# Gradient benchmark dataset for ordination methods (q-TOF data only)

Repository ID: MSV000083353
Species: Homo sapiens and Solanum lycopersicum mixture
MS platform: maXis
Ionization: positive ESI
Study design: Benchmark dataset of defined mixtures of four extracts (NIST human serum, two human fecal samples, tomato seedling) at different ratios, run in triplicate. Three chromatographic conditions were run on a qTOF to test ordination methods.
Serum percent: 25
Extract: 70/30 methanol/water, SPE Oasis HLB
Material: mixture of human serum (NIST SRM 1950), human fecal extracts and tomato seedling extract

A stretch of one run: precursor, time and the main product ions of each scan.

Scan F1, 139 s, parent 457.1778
(85.0283 33); (97.0281 53); (109.0290 23); (115.0378 52); (127.0383 63); (133.0498 22); (145.0495 100); (163.0576 10); (185.0590 25); (193.0472 8); (223.0583 12); (229.0506 90); (230.0531 18); (241.0706 17); (259.0774 7); (295.1028 7); (333.0894 7); (377.1080 7)

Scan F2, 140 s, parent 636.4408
(131.0852 3); (149.0958 11); (161.1321 7); (163.1116 6); (255.2111 41); (256.2149 9); (273.2219 6); (435.2747 28); (436.2777 8); (547.3627 17); (548.3661 6); (558.3791 7); (559.3763 3); (576.3894 100); (577.3931 36); (578.3952 7); (618.3997 9); (619.4039 4)

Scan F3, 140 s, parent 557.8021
(131.0850 6); (149.0959 11); (161.1328 12); (163.1121 6); (255.2124 7); (414.3370 5); (457.2068 62); (457.7084 29); (458.2103 9); (513.2521 6); (518.7608 10); (519.2559 13); (519.7563 6); (527.7644 100); (528.2659 52); (528.7672 21); (529.2681 5); (548.7695 4)

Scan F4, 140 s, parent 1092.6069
(145.0493 6); (149.0950 4); (163.0603 7); (255.2116 7); (273.2220 7); (295.1021 4); (325.1146 3); (385.3105 3); (414.3368 3); (435.2749 2); (576.3901 2); (636.4114 3); (1003.5089 3); (1032.5342 100); (1033.5377 52); (1034.5408 17); (1035.5465 3); (1074.5448 3)

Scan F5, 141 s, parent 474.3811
(131.0849 8); (147.1158 6); (149.0965 18); (161.1327 33); (162.1317 7); (163.1116 12); (255.2114 25); (256.2149 6); (273.2218 99); (274.2255 21); (385.3106 24); (386.3140 8); (396.3266 15); (397.3243 5); (414.3372 100); (415.3398 27); (456.3465 11); (457.3527 4)

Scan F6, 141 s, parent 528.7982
(124.1110 8); (126.1272 11); (145.0495 14); (147.1160 8); (161.1325 37); (255.2118 24); (358.1732 9); (416.3529 57); (417.3559 17); (457.2069 92); (457.7092 41); (458.2101 13); (462.7515 17); (463.2529 9); (479.1381 13); (519.7672 100); (520.2665 64); (520.7673 25)

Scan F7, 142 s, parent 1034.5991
(127.0385 8); (133.0494 8); (145.0494 24); (163.0606 27); (255.2115 24); (273.2223 27); (295.1031 11); (325.1138 10); (398.3422 27); (399.3443 8); (416.3528 100); (417.3561 28); (435.2755 16); (578.4054 44); (579.4101 15); (902.5102 7); (1016.5421 10)

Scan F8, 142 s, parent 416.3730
(114.0909 8); (124.1116 7); (126.1272 10); (133.1004 5); (135.1165 6); (145.1007 6); (147.1167 16); (159.1162 12); (161.1323 100); (162.1354 13); (163.1118 6); (173.1322 7); (255.2109 73); (256.2144 15); (273.2216 99); (274.2252 19); (398.3419 87); (399.3440 26)

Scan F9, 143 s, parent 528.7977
(126.1271 10); (145.0494 14); (147.1164 11); (161.1320 40); (255.2106 26); (416.3523 54); (417.3546 16); (447.7462 9); (457.2065 88); (457.7081 39); (458.2095 13); (462.7508 18); (463.2527 9); (479.1382 15); (519.7665 100); (520.2673 63); (520.7665 26); (521.2687 9)

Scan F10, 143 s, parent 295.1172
(85.0276 51); (86.0340 6); (87.0440 7); (97.0278 100); (99.0329 2); (99.0457 4); (103.0369 10); (109.0260 5); (111.0442 2); (115.0385 60); (116.0428 5); (123.0464 2); (127.0383 11); (133.0483 7); (145.0486 7); (146.0552 4); (153.0559 4); (193.0508 4)

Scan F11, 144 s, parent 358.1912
(97.0282 13); (98.9744 22); (147.1175 15); (158.9964 21); (161.1322 63); (170.9974 17); (173.1331 15); (177.0059 27); (189.0093 24); (201.0070 35); (213.0072 15); (219.0178 48); (237.0287 100); (255.2106 38); (261.0291 26); (273.2225 14); (279.0407 35); (316.2630 14)

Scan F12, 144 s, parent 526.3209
(97.0274 8); (115.0389 8); (126.1272 10); (127.0386 9); (145.0492 19); (147.1171 9); (161.1325 37); (255.2107 30); (273.2220 8); (416.3525 73); (417.3557 21); (457.2068 92); (457.7088 34); (462.7510 16); (479.1387 14); (519.7668 100); (520.2667 57); (520.7685 17)

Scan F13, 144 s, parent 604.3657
(120.0815 20); (133.0839 100); (144.0783 29); (177.1121 66); (180.1035 18); (195.1270 16); (207.0542 15); (283.1799 28); (339.2200 40); (357.2216 19); (369.1700 17); (398.3477 34); (399.3459 23); (416.3528 18); (479.1351 15); (507.2819 21); (534.1077 15); (578.4076 18)

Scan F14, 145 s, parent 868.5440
(866.4872 100)

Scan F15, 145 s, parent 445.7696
(85.0272 5); (98.0959 9); (147.1181 6); (161.1347 14); (207.0539 8); (233.0694 9); (251.0841 12); (255.2083 18); (273.1893 6); (273.2217 35); (277.0970 11); (383.2950 15); (398.3423 96); (399.3443 21); (400.3491 8); (426.2970 8); (430.3302 100); (431.3304 10)

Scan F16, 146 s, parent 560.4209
(255.2128 5); (389.7046 5); (398.3491 5); (416.3577 8); (457.1985 7); (457.7042 5); (470.7238 4); (527.7603 10); (528.2642 7); (528.7639 4); (558.2151 4); (558.3793 100); (558.7712 4)

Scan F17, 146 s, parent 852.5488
(850.4929 100)

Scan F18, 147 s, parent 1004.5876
(97.0310 52); (115.0397 35); (123.0435 18); (145.0483 17); (163.0564 26); (255.2139 43); (259.0878 19); (273.2222 45); (295.1036 28); (398.3403 21); (399.3293 23); (416.3501 100); (417.3676 30); (435.2820 21); (578.3928 20); (852.5085 19); (987.5363 20); (1002.5428 21)

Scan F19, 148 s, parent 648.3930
(87.0445 15); (89.0563 12); (133.0862 89); (144.0760 29); (166.0891 16); (175.0951 16); (177.1117 100); (188.1033 35); (201.1170 12); (210.1273 11); (221.1407 40); (265.1644 18); (283.1786 26); (567.2919 13); (596.3320 15); (645.3563 28); (645.8466 28); (646.3655 24)

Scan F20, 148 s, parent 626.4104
(133.0857 6); (301.1538 9); (329.1494 4); (343.1646 8); (344.1754 26); (345.1751 6); (468.2499 50); (469.2568 18); (477.9886 5); (478.9927 6); (541.0121 11); (542.0134 4); (559.0258 4); (593.3350 24); (594.3349 10); (622.0312 6); (623.0316 100); (624.0341 43)

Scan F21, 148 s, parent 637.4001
(89.0607 32); (131.0681 13); (133.0853 100); (166.0886 10); (173.1270 9); (175.0943 9); (177.1109 85); (221.1402 20); (239.1524 10); (283.1747 14); (287.1409 12); (435.2289 9); (435.2822 8); (436.2841 8); (523.2607 8); (576.3835 16); (577.3891 9); (602.0255 35)

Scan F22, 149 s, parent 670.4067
(89.0606 13); (133.0856 100); (134.0895 10); (144.0772 31); (166.0902 38); (177.1126 60); (188.1015 22); (210.1165 13); (221.1393 32); (243.1180 15); (283.1822 12); (331.1736 11); (595.3437 9); (622.0349 21); (667.3654 31); (667.8698 33); (668.3609 27); (668.8768 10)

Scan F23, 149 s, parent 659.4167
(87.0447 6); (89.0597 15); (120.0809 5); (133.0854 100); (177.1112 53); (221.1368 19); (239.1500 7); (265.1674 6); (283.1785 12); (331.1733 6); (463.2599 6); (479.2476 6); (525.2862 8); (551.3008 7); (595.3360 5); (611.3268 6); (657.3114 5); (657.3558 8)

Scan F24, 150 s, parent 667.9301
(89.0575 18); (133.0856 100); (144.0757 26); (166.0917 20); (177.1122 69); (188.1052 31); (221.1410 19); (283.1747 24); (309.1881 9); (327.1957 9); (391.1849 9); (435.2299 11); (479.2435 10); (602.0287 13); (611.3195 9); (613.3255 8); (622.0318 70); (655.3632 10)

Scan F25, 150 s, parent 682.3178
(119.0461 2); (133.0841 3); (147.0455 11); (175.0396 5); (177.0523 5); (179.0702 15); (207.0656 37); (208.0685 4); (221.0806 100); (222.0861 13); (403.1324 2); (623.2147 5)

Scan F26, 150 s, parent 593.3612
(285.1608 2); (343.1660 49); (344.1732 100); (345.1794 47); (346.1824 6); (468.2505 15); (469.2563 17); (470.2654 60); (471.2680 14)

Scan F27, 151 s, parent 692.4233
(89.0593 24); (133.0851 100); (144.0751 37); (166.0913 37); (175.0922 10); (177.1128 55); (188.1028 39); (221.1371 30); (283.1751 19); (331.1794 11); (523.1735 12); (540.0052 16); (595.3441 12); (602.0267 16); (633.2857 14); (689.3898 35); (689.8836 29); (690.3813 32)

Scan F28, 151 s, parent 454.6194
(89.0591 39); (102.0650 8); (133.0869 100); (146.0580 12); (166.0853 9); (177.1132 48); (196.0910 8); (199.0746 39); (221.1424 8); (243.1198 10); (251.0811 10); (255.0664 9); (305.1630 11); (331.1719 9); (349.1887 31); (383.1281 8); (393.2065 24); (437.2379 30)

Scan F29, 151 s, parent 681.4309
(89.0583 19); (131.0703 13); (133.0861 100); (144.0793 8); (175.0971 8); (177.1132 76); (188.1034 9); (207.0646 28); (221.0826 72); (221.1410 22); (222.0856 8); (283.1751 16); (287.1496 9); (398.0910 15); (463.2565 8); (523.1806 13); (524.1799 10); (595.3454 9)

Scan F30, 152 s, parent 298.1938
(124.0744 23); (126.0913 38); (152.0711 30); (160.0757 20); (166.0867 95); (178.0875 37); (180.1003 40); (211.1234 51); (212.1302 55); (213.1388 49); (225.1391 42); (226.1447 22); (227.1544 24); (270.1360 19); (271.1435 29); (272.1517 56); (285.1617 100); (286.1637 30)

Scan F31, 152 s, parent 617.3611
(148.0707 18); (190.0850 33); (191.0829 8); (202.0838 64); (281.1620 9); (315.1709 42); (323.1738 8); (327.1707 29); (345.1893 8); (367.1662 23); (448.2559 10); (456.0008 8); (475.9987 9); (492.2469 100); (493.2534 28); (540.0085 22); (558.0169 9); (573.3395 10)

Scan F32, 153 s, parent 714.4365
(89.0598 10); (133.0852 27); (147.0446 5); (166.0899 6); (175.0384 6); (177.1110 16); (179.0695 5); (188.1059 5); (207.0634 20); (208.0736 4); (221.1396 10); (251.0921 100); (252.0965 12); (253.0985 4); (283.1785 4); (711.3932 7); (711.8982 8); (712.2862 6)

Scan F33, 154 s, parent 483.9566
(89.0600 27); (102.0669 14); (133.0853 100); (134.0915 8); (177.1124 69); (178.1168 13); (199.0959 9); (221.1392 25); (243.1183 10); (251.0793 8); (277.0938 11); (287.1479 8); (349.1862 16); (375.1945 8); (393.2108 26); (435.2183 9); (437.2366 25); (481.2568 21)

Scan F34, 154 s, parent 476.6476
(87.0438 27); (89.0594 88); (90.0633 8); (102.0669 9); (105.0347 8); (124.0775 7); (131.0694 12); (133.0855 100); (134.0894 10); (144.0773 9); (159.0954 8); (177.1128 20); (207.0515 7); (239.1530 12); (243.0689 7); (251.0865 7); (273.2236 9); (375.2008 7)

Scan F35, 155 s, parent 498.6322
(89.0583 18); (131.0686 10); (133.0857 100); (134.0882 9); (177.1129 55); (207.0472 11); (221.1398 15); (233.0689 18); (243.1219 9); (251.0809 25); (277.0969 18); (305.1596 10); (321.1241 11); (331.1748 10); (349.1851 17); (393.2090 24); (437.2339 21); (481.2640 22)

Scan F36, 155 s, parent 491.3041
(87.0405 9); (89.0595 28); (131.0701 7); (133.0857 100); (134.0910 5); (144.0769 6); (177.1133 52); (221.1388 18); (239.1443 5); (243.1779 5); (249.0445 5); (251.0810 6); (277.0966 4); (283.1735 5); (419.2317 4); (474.3588 21); (475.3598 7); (481.2619 7)

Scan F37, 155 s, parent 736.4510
(89.0606 16); (102.0675 9); (124.0814 18); (131.0684 6); (133.0855 100); (134.0895 7); (146.0955 5); (155.1009 5); (177.1119 59); (199.1203 7); (210.1174 6); (219.1248 5); (221.1355 16); (239.1498 8); (284.1787 5); (430.3314 12); (622.0273 6); (734.4041 5)

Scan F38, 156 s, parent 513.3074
(89.0602 21); (133.0858 100); (177.1128 65); (188.1033 15); (207.0543 17); (210.1141 12); (221.1396 16); (233.0700 14); (240.1169 12); (251.0829 42); (277.0985 24); (287.1465 13); (303.1147 15); (393.2124 16); (437.2375 17); (481.2633 22); (511.2756 52); (511.6176 45)

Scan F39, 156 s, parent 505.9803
(89.0602 31); (102.0670 10); (124.0823 14); (131.0685 7); (133.0856 100); (134.0880 8); (137.0605 6); (174.0719 12); (177.1124 79); (221.1399 16); (251.0835 12); (283.1768 14); (291.0755 8); (309.0836 17); (393.2063 8); (435.2235 7); (437.2344 11); (481.2670 8)

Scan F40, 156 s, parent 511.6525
(87.0428 9); (89.0599 40); (124.0797 14); (133.0858 100); (144.0770 9); (177.1128 75); (207.0555 10); (221.1395 18); (251.0772 11); (283.1755 12); (305.1581 15); (331.1693 9); (349.1821 15); (367.1456 10); (391.1911 9); (393.2084 21); (437.2352 19); (481.2621 18)

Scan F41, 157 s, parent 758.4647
(89.0611 18); (102.0690 9); (117.0896 12); (124.0786 8); (131.0640 10); (133.0853 100); (144.0798 7); (157.0853 7); (159.0951 5); (175.0945 7); (177.0561 5); (177.1126 45); (221.1357 10); (222.1429 5); (283.1717 10); (284.1752 7); (755.4236 6); (755.9277 6)

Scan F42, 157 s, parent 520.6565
(87.0436 7); (89.0582 33); (102.0644 7); (133.0856 100); (144.0758 11); (177.1120 60); (188.1043 6); (196.0879 10); (221.1357 18); (243.1207 10); (251.0799 13); (283.1758 14); (294.1115 8); (331.1678 6); (347.1676 8); (391.1913 7); (400.1544 6); (481.2567 8)

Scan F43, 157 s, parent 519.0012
(87.0413 11); (89.0581 43); (102.0684 14); (115.0741 7); (124.0801 7); (133.0858 100); (134.0913 7); (144.0793 10); (152.0585 7); (159.1014 8); (177.1122 51); (221.1392 13); (239.1472 15); (251.0803 7); (283.1778 10); (349.1826 7); (435.2215 8); (481.2553 6)

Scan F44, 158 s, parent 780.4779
(89.0597 10); (113.0621 8); (117.0911 10); (133.0866 100); (146.0944 15); (164.1016 7); (166.0957 7); (175.0999 11); (177.1136 64); (188.1033 11); (199.1261 7); (201.1107 10); (207.0662 6); (221.1405 13); (243.1563 7); (265.1668 7); (283.1777 9); (309.1901 12)

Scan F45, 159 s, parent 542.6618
(89.0593 23); (102.0668 15); (133.0853 100); (144.0762 26); (146.0935 14); (166.0906 16); (177.1125 85); (188.1060 14); (221.1379 16); (251.0798 13); (277.0993 15); (283.1745 14); (393.2084 16); (437.2376 20); (481.2603 17); (525.2896 18); (540.6289 22); (540.9586 28)

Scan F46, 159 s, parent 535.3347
(87.0449 9); (89.0587 36); (102.0662 9); (113.0573 7); (133.0853 100); (134.0892 6); (144.0777 9); (166.0893 6); (177.1120 46); (178.1198 6); (199.0962 7); (221.1403 17); (239.1520 8); (283.1773 9); (302.9897 6); (348.9817 6); (437.2357 6); (525.2916 6)

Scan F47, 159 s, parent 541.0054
(89.0590 26); (102.0679 12); (124.0816 9); (131.0710 8); (133.0852 100); (144.0783 13); (177.1131 69); (178.1153 14); (188.1017 9); (199.0939 10); (221.1398 13); (349.1829 11); (375.1957 9); (393.2119 13); (419.2286 10); (437.2351 19); (481.2621 15); (525.2894 19)

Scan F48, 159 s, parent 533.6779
(87.0436 10); (89.0597 29); (102.0674 10); (113.0599 8); (131.0681 8); (133.0852 100); (134.0894 12); (177.1113 50); (188.0735 13); (188.1048 8); (221.1396 11); (283.1748 6); (287.1405 6); (293.9559 5); (301.9840 6); (302.9908 27); (348.9779 20); (437.2354 7)

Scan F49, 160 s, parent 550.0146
(87.0439 6); (89.0593 45); (102.0691 11); (113.0581 5); (124.0808 7); (131.0695 6); (133.0856 100); (134.0914 7); (144.0762 9); (166.0897 6); (177.1125 53); (188.1002 5); (196.0830 5); (221.1375 16); (239.1502 7); (283.1760 11); (287.1463 5); (349.1855 5)

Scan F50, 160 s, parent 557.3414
(89.0591 29); (102.0664 16); (124.0804 13); (133.0852 100); (134.0869 10); (144.0761 10); (146.0923 10); (166.0894 12); (177.1120 73); (221.1394 22); (283.1768 16); (305.1612 9); (349.1845 11); (393.2118 17); (437.2353 14); (481.2609 13); (525.2922 18); (555.6359 12)

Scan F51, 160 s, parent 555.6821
(89.0599 26); (102.0675 18); (124.0807 8); (133.0856 100); (144.0772 10); (146.0944 9); (177.1128 69); (188.1048 10); (190.1205 8); (199.0968 7); (221.1394 23); (283.1741 13); (349.1823 14); (393.2119 12); (437.2362 14); (479.2464 7); (481.2675 11); (525.2875 18)

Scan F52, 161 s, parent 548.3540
(87.0432 9); (89.0587 29); (102.0678 13); (111.0751 5); (113.0597 6); (115.0740 4); (117.0911 4); (131.0732 6); (133.0859 100); (134.0912 6); (177.1127 51); (178.1164 8); (188.1042 4); (221.1349 9); (239.1466 5); (283.1718 7); (481.2660 5); (494.0097 4)

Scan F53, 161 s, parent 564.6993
(87.0428 10); (89.0593 42); (102.0670 12); (117.0909 8); (121.0650 5); (131.0683 6); (133.0857 100); (134.0882 6); (144.0763 6); (177.1127 63); (178.1150 8); (188.1037 6); (221.1397 14); (239.1542 7); (265.1610 5); (283.1745 13); (375.2019 6); (479.2476 5)

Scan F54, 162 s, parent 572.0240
(89.0589 31); (124.0806 9); (133.0854 100); (144.0768 11); (146.0933 11); (166.0902 9); (177.1118 62); (188.1014 10); (199.0969 11); (221.1394 15); (283.1775 15); (349.1846 13); (393.2109 14); (437.2392 10); (481.2653 11); (525.2949 9); (569.3158 17); (570.3193 9)

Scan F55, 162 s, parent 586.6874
(89.0587 21); (117.0894 15); (133.0854 100); (144.0774 51); (166.0902 52); (177.1124 97); (188.1036 31); (210.1168 23); (221.1389 26); (277.0969 15); (283.1758 20); (437.2298 14); (551.3059 15); (558.0198 14); (584.6541 94); (584.9908 75)

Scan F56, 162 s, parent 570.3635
(89.0587 33); (124.0822 9); (131.0709 14); (133.0856 100); (144.0760 8); (146.0952 8); (177.1120 62); (178.1150 8); (188.1054 8); (221.1383 16); (279.0784 9); (283.1803 12); (305.1562 8); (349.1845 12); (393.2126 15); (437.2389 11); (481.2633 14); (525.2861 13)

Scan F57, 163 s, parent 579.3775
(87.0431 10); (89.0583 32); (102.0680 19); (111.0710 6); (113.0596 5); (124.0828 5); (131.0721 7); (133.0862 100); (134.0874 9); (144.0781 5); (175.0951 7); (177.1114 46); (199.0928 4); (221.1378 12); (239.1501 7); (243.1214 4); (283.1788 10); (435.2165 5)

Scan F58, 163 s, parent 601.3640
(89.0602 15); (133.0848 100); (144.0765 35); (166.0896 29); (177.1124 45); (178.1157 10); (188.1029 30); (207.0555 9); (210.1145 16); (221.1401 20); (232.1318 11); (251.0794 9); (283.1774 15); (435.2173 10); (525.2909 10); (569.3166 12); (599.3337 45); (599.6616 47)

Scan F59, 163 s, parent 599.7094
(89.0580 21); (133.0860 100); (144.0782 44); (166.0930 35); (177.1117 81); (178.1171 14); (188.1044 35); (199.0971 12); (210.1176 14); (221.1366 21); (232.1328 14); (251.0831 10); (283.1752 19); (337.2056 10); (349.1866 13); (393.2105 14); (437.2349 11); (525.2949 11)

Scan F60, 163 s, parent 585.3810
(89.0591 22); (102.0649 8); (131.0731 6); (133.0856 100); (146.0961 5); (160.0459 6); (177.1136 31); (178.1144 7); (221.1373 14); (283.1751 11); (309.1877 6); (331.1744 5); (393.2018 9); (437.2383 13); (481.2564 13); (525.2850 12); (558.0242 18); (569.3091 10)

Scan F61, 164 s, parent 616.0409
(89.0587 30); (102.0681 14); (133.0858 91); (144.0767 65); (166.0907 47); (177.1116 100); (188.1033 37); (210.1176 36); (221.1388 24); (222.1446 16); (283.1747 23); (331.1726 20); (375.1955 19); (437.2356 13); (525.2845 13); (613.3362 14); (614.0053 55); (614.3392 50)

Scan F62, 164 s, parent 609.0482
(87.0435 16); (89.0599 22); (102.0672 8); (117.0957 7); (131.0716 10); (133.0857 100); (144.0765 13); (166.0894 13); (177.1127 50); (180.1046 18); (188.1041 11); (210.1173 11); (221.1384 25); (283.1731 18); (299.1805 7); (303.1708 15); (309.1869 9); (375.1996 7)

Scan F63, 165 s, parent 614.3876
(89.0587 20); (102.0695 12); (133.0851 100); (144.0794 17); (166.0887 20); (175.0932 12); (177.1128 76); (178.1146 9); (188.1020 24); (210.1154 14); (221.1374 32); (283.1767 12); (287.1476 9); (349.1785 10); (375.1997 10); (479.2478 10); (481.2588 12); (569.3145 13)

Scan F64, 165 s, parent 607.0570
(87.0444 7); (89.0596 23); (102.0665 9); (115.0751 7); (117.0861 7); (124.0794 7); (131.0692 11); (133.0860 100); (134.0886 8); (159.0992 7); (166.0931 7); (177.1126 86); (178.1167 10); (180.1028 24); (221.1404 11); (239.1477 9); (303.1720 12); (330.0938 10)

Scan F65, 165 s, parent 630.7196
(89.0604 30); (102.0696 17); (133.0855 100); (144.0794 24); (166.0905 19); (177.0538 9); (177.1122 68); (188.1038 14); (210.1167 14); (221.1404 27); (283.1757 15); (331.1753 9); (349.1794 10); (437.2330 11); (481.2660 11); (569.3255 10); (578.4078 12); (613.3379 16)

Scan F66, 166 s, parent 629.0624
(89.0586 16); (102.0693 11); (124.0798 12); (133.0851 100); (144.0764 17); (166.0904 10); (168.1121 7); (177.1127 64); (178.1147 8); (221.1394 22); (287.1395 9); (305.1574 8); (349.1780 8); (393.2104 12); (437.2299 16); (481.2611 11); (569.3027 13); (613.3301 9)

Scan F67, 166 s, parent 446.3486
(100.0767 4); (128.0702 19); (129.0729 2); (140.1078 3); (156.1012 4); (161.1331 6); (255.2122 9); (256.2161 3); (271.2058 5); (273.2215 13); (428.3169 76); (429.3208 24); (430.3317 100); (431.3352 20)

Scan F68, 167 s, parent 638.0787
(87.0420 9); (89.0589 69); (113.0563 11); (117.0884 12); (131.0694 11); (133.0860 100); (134.0886 8); (144.0779 11); (146.0958 11); (159.0955 8); (175.0962 10); (177.1120 65); (221.1352 12); (239.1477 18); (259.1154 8); (283.1793 12); (602.0316 23); (613.3476 8)

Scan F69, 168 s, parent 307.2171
(105.0692 4); (119.0846 4); (121.0886 3); (122.0964 66); (123.0984 9); (126.0832 2); (136.1131 3); (147.0829 5); (164.1081 17); (165.1142 2); (180.1038 4); (182.0803 3); (182.1183 100); (183.1202 17); (184.1241 3); (247.1846 12); (248.1847 4); (263.9100 3)

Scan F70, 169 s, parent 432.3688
(112.0759 6); (133.1005 7); (147.0437 4); (147.1134 7); (149.0977 5); (161.1318 30); (163.1099 4); (201.1678 6); (241.0657 4); (255.2110 21); (256.2142 9); (273.2216 47); (274.2238 15); (386.3249 4); (412.3225 15); (414.3371 100); (415.3408 26); (430.3329 9)

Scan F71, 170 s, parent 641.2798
(121.0645 11); (201.0553 18); (265.0844 19); (266.0876 5); (270.1114 13); (293.0810 16); (297.1168 6); (307.0973 37); (308.1080 6); (325.1080 100); (326.1115 20); (351.0879 47); (352.0884 11); (380.1151 9); (381.1129 5); (462.1954 17); (486.1595 6); (602.0316 11)

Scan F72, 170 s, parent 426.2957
(95.0847 5); (122.0955 12); (126.0914 5); (134.0927 6); (137.0587 8); (150.0947 5); (183.1214 5); (220.0568 5); (227.1508 7); (228.1650 5); (241.1765 5); (259.0696 5); (272.1501 7); (282.0856 5); (300.1894 22); (301.1914 100); (302.1959 21); (303.1841 6)

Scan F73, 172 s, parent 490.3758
(135.0788 21); (147.0809 12); (149.0954 15); (161.1006 4); (161.1314 29); (162.1349 5); (199.1505 4); (255.2108 29); (256.2175 11); (273.2217 100); (274.2248 23); (383.2899 6); (395.2944 9); (412.3213 30); (413.3268 15); (443.3151 23); (444.3185 7); (472.3466 5)

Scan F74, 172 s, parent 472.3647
(107.0877 9); (119.0891 8); (135.0809 30); (135.1183 10); (145.0955 10); (147.1161 19); (149.1008 13); (159.1172 18); (161.1344 39); (164.9206 8); (173.1299 10); (255.2130 52); (257.0468 12); (273.2208 100); (274.2282 18); (412.3216 30); (413.3279 9); (443.3259 19)
